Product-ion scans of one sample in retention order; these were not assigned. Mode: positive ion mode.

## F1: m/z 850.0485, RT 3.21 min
807.9948 999
809.0081 195
850.0404 195
243.9376 83
212.9130 82
227.9250 81
810.0038 78
475.8680 74
477.0233 70
377.8929 62
551.6282 62
232.9220 58
769.8152 58
345.1181 57
649.3470 54
558.5364 52
643.7865 50
812.0507 48
238.9612 47
388.3697 47
667.4503 47
207.0495 46
248.9134 46
347.0066 46
444.8538 46
219.0853 44
471.9485 44
434.9381 43
647.0806 43
760.9587 43
808.1047 43
848.4867 43
226.9931 42
458.0719 42
655.9635 40
672.7502 40

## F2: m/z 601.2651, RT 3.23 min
601.2692 999
255.1143 426
301.1203 333
285.1226 301
256.1150 117
393.1474 84
241.1342 71
225.1064 70
283.1068 70
227.1163 69
300.1396 66
199.1203 59
213.0970 59
224.1030 55
302.1208 55
299.1376 52
286.1223 51
351.1340 51
268.1344 44
570.5364 42
565.4662 41
181.0581 40
197.0677 40
257.1382 40
240.1008 39
241.0892 39
242.2801 39
292.1107 39
230.0651 38
297.1297 38
403.0533 38
499.5067 38
461.8333 36
122.0575 35
210.0906 35
170.1275 34

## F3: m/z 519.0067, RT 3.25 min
507.4989 999
498.4904 421
499.0111 207
450.9884 184
440.9052 153
508.4951 153
236.9633 149
432.0724 149
442.0550 149
389.0122 142
460.5060 142
515.9697 138
139.0100 134
381.0253 126
427.0152 126
434.9910 126
498.7340 126
200.8699 122
498.2680 122
500.4929 122
433.1366 119
114.9507 115
355.1663 115
439.0429 115
230.9226 111
433.9378 111
492.6613 107
503.1610 107
368.9035 103
261.1096 100
500.4395 100
516.8254 100
199.1479 92
327.1850 92
480.9609 92
465.0422 88

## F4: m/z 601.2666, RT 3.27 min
255.1124 999
601.2600 951
285.1259 599
301.1192 586
283.1110 282
411.1578 277
299.1366 261
224.1075 218
300.1463 208
379.1820 176
241.0994 170
239.1155 155
286.1314 155
255.0782 139
226.1154 133
255.1560 128
520.9114 128
256.1166 125
350.8789 125
228.1137 123
99.9869 120
140.9813 117
303.1237 115
128.0697 104
111.0807 101
554.4296 101
301.1679 99
340.0665 99
373.0906 99
301.0840 96
583.8878 96
225.0899 91
229.9142 91
250.9531 91
297.9871 91
399.8471 91

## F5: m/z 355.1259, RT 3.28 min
323.1055 999
353.1843 809
293.0724 733
251.2030 620
239.0733 607
294.9372 581
262.0128 556
329.0315 531
312.8490 518
325.0717 493
277.0752 468
340.2282 442
272.0116 430
282.1052 430
331.2162 417
185.0114 367
209.9994 354
229.0477 354
182.9677 329
116.9996 304
237.1126 291
231.1372 278
286.0582 265
186.9189 253
222.0502 253
305.0743 240
162.9874 152

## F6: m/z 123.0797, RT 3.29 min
123.0806 999
113.9655 221
121.0208 144
99.9509 116
79.0524 104
97.9287 44

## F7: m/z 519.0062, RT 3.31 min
507.4992 999
498.4933 838
182.0802 242
194.0086 222
454.9262 207
369.0610 202
378.1409 202
378.9719 192
282.8844 187
223.0973 182
503.0340 182
374.9625 177
515.2946 177
339.2210 172
393.1962 172
413.1831 172
430.9760 172
201.1623 166
249.0264 161
467.6616 161
164.9162 156
447.7296 156
463.1376 156
108.0879 146
507.9966 146
140.0660 136
321.9286 136
371.0105 136
488.8488 136
509.9917 136
327.1117 131
135.0108 126
481.1862 126
493.9713 126
372.9918 121
498.9975 121

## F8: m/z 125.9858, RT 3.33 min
84.9590 999
88.0206 208
102.0366 208
84.0436 145
79.0528 127
102.9720 122
100.9916 104
114.0418 104

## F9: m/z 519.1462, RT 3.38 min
343.1167 999
507.4953 593
519.1537 576
498.4947 254
488.4952 193
481.8222 159
196.0738 156
293.0836 156
346.9019 156
457.8792 149
263.0377 135
321.9284 135
366.9396 135
180.0501 132
306.1709 129
417.0583 125
303.1115 119
159.0466 115
406.9954 115
411.1302 115
124.0833 108
240.9122 108
359.1116 108
230.0474 105
244.9248 105
377.2301 105
76.9700 102
344.1229 98
499.7069 95
343.1844 91
367.0621 85
408.9977 81
377.8872 78
428.9892 78
445.1250 78
313.2081 75

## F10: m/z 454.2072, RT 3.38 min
278.1765 999
279.1760 240
454.2025 208
86.0946 151
278.1465 142
283.0064 139
382.4596 135
175.0283 117
432.9826 117
434.2615 117
452.2354 110
166.0810 107
289.0993 107
280.1857 104
323.0263 104
168.1369 101
181.0818 101
337.2177 98
383.0531 98
123.0510 95
211.0820 95
276.7799 91
338.8275 91
311.1370 88
301.0835 85
227.1116 82
217.9221 79
272.9303 79
305.1937 79
409.2922 79
149.0590 72
414.1735 72
343.1204 63
427.9750 60
309.2354 54
295.7672 50

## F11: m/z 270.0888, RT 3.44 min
270.0899 999
198.0301 416
86.0224 101
200.0282 82
138.9959 75
199.0332 75
140.9919 41
88.0754 37
153.0333 35
181.0300 29
162.0542 29
164.0053 24
262.0700 22
151.0652 21
234.0724 20
216.0364 19
252.0823 18
195.0741 18
250.1414 18
184.0233 17
104.0324 16
233.0609 16
113.0095 15
189.0452 15
223.0625 15
253.1785 15
222.0526 14
267.1167 14
123.0782 13
186.9686 13
134.9694 12
189.0194 12
226.8624 12
239.0010 12

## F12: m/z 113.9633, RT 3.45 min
113.9645 999
90.9446 282
108.9645 150

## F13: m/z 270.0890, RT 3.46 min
270.0895 999
198.0319 540
86.0243 86
138.9944 65
200.0274 59
199.0315 42
162.0096 38
180.0243 25
213.1125 24
162.0594 22
113.0598 19
197.9863 19
104.0257 19
197.1395 18
117.0547 18
202.9390 18
235.0807 18
145.1122 17
96.0809 17

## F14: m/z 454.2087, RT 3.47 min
278.1744 999
86.0955 177
279.1780 116
149.0527 69
168.1372 56
219.0907 56
325.9670 54
376.1481 52
295.0929 51
87.1020 44
355.1299 44
198.0857 41
229.0708 40
379.1444 40
249.0735 39
426.9038 39
343.1500 37
102.0915 36
239.1182 35
260.1639 35
270.0940 34
145.0484 33
302.8373 33
443.6735 33
242.8843 32
269.0996 32
124.9959 31
309.1638 31

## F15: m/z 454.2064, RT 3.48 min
278.1714 999
280.9890 165
264.0533 143
284.9910 143
121.0985 134
339.2213 121
236.0165 112
435.1251 112
197.8252 109
168.1402 106
421.2017 106
292.9814 100
303.9517 100
452.2551 100
234.8468 96
279.1814 93
154.1228 87
157.0808 84
186.9946 84
411.9733 84
228.9642 75
359.1035 75
232.9975 68
277.1372 68
214.0490 65
237.0833 65
254.1066 65
348.8580 62
433.2383 62
330.1734 59
398.0991 59
384.0161 50
224.0009 47

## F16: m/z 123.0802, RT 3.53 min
123.0807 999
113.9610 112

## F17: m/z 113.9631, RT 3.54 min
113.9638 999
100.9399 108
112.0227 98
108.9574 83

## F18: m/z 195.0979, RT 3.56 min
135.0442 999
195.1008 492
80.9452 347
152.9991 246
155.0270 239
117.9398 210
151.1145 210
167.0686 174
92.8985 159
115.9626 152
139.1057 94

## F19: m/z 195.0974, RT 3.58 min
135.0454 999
172.9905 295
115.9667 270
139.0710 270
135.1230 262
137.0567 262
136.0492 238
136.9864 238
154.1150 221
83.0840 197
137.1133 90

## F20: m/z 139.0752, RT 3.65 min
139.0738 999
100.9900 71

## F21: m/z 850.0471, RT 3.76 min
808.0063 999
808.9983 283
850.0571 252
810.0059 94
135.0027 84
459.9400 84
348.3502 81
675.9568 81
320.9373 77
524.2225 77
285.1780 75
132.9859 73
185.9471 72
714.9725 72
357.1078 70
451.9388 70
583.9476 70
807.4206 70
245.0796 68
565.9464 68
734.0165 68
782.8903 66
173.0931 62
331.0241 62
455.1102 62
631.7939 62
807.8893 62
184.1100 61
348.9747 61
646.3893 61
684.6522 61
135.0767 59
182.9666 59
276.9684 59
354.0273 59
738.7527 59

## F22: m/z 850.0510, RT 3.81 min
807.9964 999
850.0526 412
809.0340 172
808.9912 138
172.9862 112
287.1194 112
319.9364 110
295.9388 107
697.3882 105
155.0703 102
375.0272 102
567.3398 102
175.9889 95
409.9503 95
368.1010 91
744.0262 91
357.9458 88
382.2335 88
477.0201 88
505.0052 88
532.2924 88
175.0370 81
222.8639 81
234.9600 81
247.9279 81
523.9473 81
546.7423 81
563.9688 81
371.0977 79
567.9388 79
107.9666 76
650.9445 74
657.8881 74
771.3137 74
680.4154 72
704.9869 72

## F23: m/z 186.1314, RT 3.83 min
163.1195 999
181.1256 267
84.9594 225
143.9995 209
145.1051 205
128.9488 194
127.1130 159
183.0548 155
139.1167 151
119.0068 147
179.9830 143
75.0244 139
163.9753 139
165.1053 135
135.9052 132
167.1069 132
83.0860 128
144.9785 128
151.9817 128
156.9992 128
161.9484 128
85.0648 124
162.0163 124
128.0678 112
133.9496 108
163.0141 108
123.1150 101
181.9472 101
158.9851 93
132.9671 70
125.9839 50

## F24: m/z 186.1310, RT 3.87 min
163.1127 999
84.9593 480
81.0715 284
164.0627 228
125.9813 172
141.0265 172
181.9493 172
163.0320 164
100.9954 160
164.0928 156
76.0309 152
104.0622 152
139.1106 152
145.9276 152
137.0560 148
143.9626 148
127.0964 140
162.0121 132
128.9530 116
79.0202 100
86.9733 100
161.9726 100
88.9325 76
164.1143 76
179.9765 72

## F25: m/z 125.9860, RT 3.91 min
84.9576 999
102.9784 224
110.0107 140

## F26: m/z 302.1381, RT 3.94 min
302.1410 999
201.0562 517
218.9734 266
240.2054 266
184.1363 256
257.0531 256
239.0460 246
263.0422 246
196.9537 221
163.9967 216
282.1823 216
123.1138 206
131.0363 201
201.0309 201
125.0951 186
115.0540 181
171.0431 181
200.0357 176
223.1268 176
300.1202 176
148.9345 171
165.0150 171
197.1166 171
265.0654 171
275.2659 161
134.1035 151
213.0530 151
217.1239 146
184.9606 130
176.9401 125
280.0476 120
202.0586 95
273.0165 80
283.2846 80
96.9938 55

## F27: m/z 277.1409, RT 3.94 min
277.1404 999
248.0224 179
185.1398 159
108.0775 147
117.0625 139
155.9985 135
125.0262 126
150.9870 118
159.1206 118
205.0959 118
157.0158 110
157.0456 106
80.9488 102
273.0495 69
243.0143 45

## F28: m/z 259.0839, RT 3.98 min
259.0858 999
193.1373 121
226.9190 102
234.0327 93
256.9496 93
228.1449 84
85.0638 82
250.0026 82
245.1498 80
189.0940 78
219.0200 78
212.0390 74
223.0238 74
143.0750 72
223.1797 72
117.0014 63
142.9808 63
243.1462 63
107.0832 59
185.0532 59
123.1091 58
81.0711 48
176.0943 43
239.1576 43
155.0584 35
145.0493 30

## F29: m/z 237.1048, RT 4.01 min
194.0945 999
237.1031 703
177.0875 177
153.0157 149
91.0481 118
171.1254 118
191.0524 109
212.0243 109
140.9943 103
159.1088 103
161.1332 96
153.8382 90
109.0313 87
155.0287 84
195.1183 81
196.0003 75
166.9287 72
192.0809 68
196.9140 56
123.0416 37
179.1075 37

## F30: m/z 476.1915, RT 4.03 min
476.1938 999
300.1606 719
215.0699 480
112.0761 347
301.1616 282
169.0633 239
197.0569 125
141.0683 123
285.1927 117
187.0761 111
170.0715 99
219.0291 88
304.2057 88
339.2394 84
401.4309 78
309.0848 72
335.0102 69
411.9892 64
187.0361 62
338.9269 62
181.9472 61
350.8960 61
255.1041 59
404.7389 59
261.1550 56
206.8259 55
207.1329 55
103.0614 53
246.1555 53
307.1660 52
343.2131 52
153.1226 50
336.8433 50
101.0615 49
138.0889 49
223.1187 49

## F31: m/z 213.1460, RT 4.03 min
213.1439 999
123.0761 157
143.9967 135
156.8874 120
176.0805 83
167.9467 81
131.0581 74
155.0796 74
155.1057 74
125.9738 70
84.9552 65
131.9299 61
143.9780 61
180.9864 61
205.0425 61
150.9968 50
85.9621 48
208.9210 48
172.9535 46
181.1132 39
157.0837 26

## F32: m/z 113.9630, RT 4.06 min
113.9623 999
90.9487 190

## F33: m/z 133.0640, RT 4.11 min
133.0653 999
86.0954 286
113.9627 259
103.0522 83
105.0731 79
79.0525 77
93.0686 73
90.9007 65

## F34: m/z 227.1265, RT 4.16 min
227.1255 999
185.2070 120
216.0736 105
84.9562 95
209.1499 95
186.0977 92
130.9961 87
205.1018 87
162.9936 82
179.0009 77
181.9514 75
193.0405 72
108.0419 67
163.9373 62
185.0894 52

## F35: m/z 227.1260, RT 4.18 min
227.1243 999
207.0840 124
109.0738 110
206.0245 105
185.0436 99
126.9859 89
83.0199 80
200.0881 76
151.1142 73
125.9646 64
211.1277 64
125.9852 60
151.0795 55
163.9464 55
204.9934 48
185.0949 44
211.9674 27

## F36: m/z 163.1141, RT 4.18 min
163.1138 999
127.0966 266
143.0879 182
84.9591 148
121.0664 121
139.9808 121
110.0700 103
122.0167 88
99.9101 79
93.0339 73
146.1016 67

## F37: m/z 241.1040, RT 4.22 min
241.1047 999
218.0157 118
114.9500 102
186.0775 90
157.0034 82
170.0003 82
111.0794 80
81.0682 65
163.1109 65
203.9911 57
213.9447 57
148.9751 55
179.0235 53
225.1475 35
203.0578 31

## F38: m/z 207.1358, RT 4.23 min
207.1352 999
146.9924 153
149.0618 121
133.1102 115
148.0480 105
181.1285 105
128.9866 102
164.1167 102
119.0477 77
180.0794 73
203.0593 51

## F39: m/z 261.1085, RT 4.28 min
193.0082 999
80.9467 953
145.0673 930
233.9855 930
236.9820 906
193.1209 883
243.2007 860
82.0033 813
182.9763 790
234.1677 767
238.0162 767
256.8155 720
196.1328 674
133.0755 627
219.0142 627
170.9927 558
241.7834 442
244.0818 418
237.1070 395

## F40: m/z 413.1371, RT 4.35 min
142.9378 999
413.1386 408
143.0824 251
113.0907 212
254.2123 188
148.1177 180
272.2177 180
323.8378 176
252.8720 172
225.1072 168
280.7912 168
151.0664 165
147.1075 161
226.9579 161
343.0074 161
181.9566 149
253.0239 149
331.2127 141
393.0366 141
84.0812 137
135.9596 137
304.1569 137
351.1854 133
79.0548 118
129.0693 114
204.9493 114
245.0640 114
251.1251 114
143.9418 110
172.9429 110
253.1998 110
213.1727 106
285.2281 102
323.0023 102
164.9191 98
309.1188 94

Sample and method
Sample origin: Homo sapiens
Mass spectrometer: maXis 4G
Preparation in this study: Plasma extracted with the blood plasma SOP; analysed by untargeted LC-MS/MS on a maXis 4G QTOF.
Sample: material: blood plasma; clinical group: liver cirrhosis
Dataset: Nobel twin study blood plasma
